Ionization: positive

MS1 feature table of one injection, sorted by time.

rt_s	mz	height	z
835	245.889	2.1e1	-
835	102.126	1.0e1	-
836	101.010	1.2e1	-
836	117.964	1.1e1	-
836	130.964	9.1e0	-
837	113.968	1.8e1	-
837	102.508	5.1e0	-
837	236.943	3.0e0	-
838	223.993	3.1e1	-
839	101.506	1.0e1	-
839	113.516	5.1e0	-
839	241.890	2.1e1	-
839	570.460	1.0e1	-
839	172.996	5.1e0	-
840	113.964	1.7e1	-
841	619.443	7.1e0	-
841	100.968	5.1e0	-
841	110.976	4.1e0	-
842	141.990	2.7e1	-
842	241.894	2.4e1	-
842	187.988	9.1e0	-
842	101.013	1.2e1	-
842	242.896	8.1e0	-
843	438.399	5.1e0	-
844	256.920	1.5e1	-
844	114.017	1.3e1	-
844	115.970	2.7e1	-
844	144.981	1.4e1	-
845	578.192	7.8e0	-
846	284.916	2.3e1	-
846	101.073	1.5e1	-
847	145.961	2.3e1	-
847	142.989	1.7e1	-
847	101.510	1.5e1	-
847	270.101	3.1e1	-
848	158.963	2.3e1	-
848	286.906	1.2e1	-
848	137.964	7.3e0	-
848	658.518	9.4e0	-
849	702.532	1.2e1	-
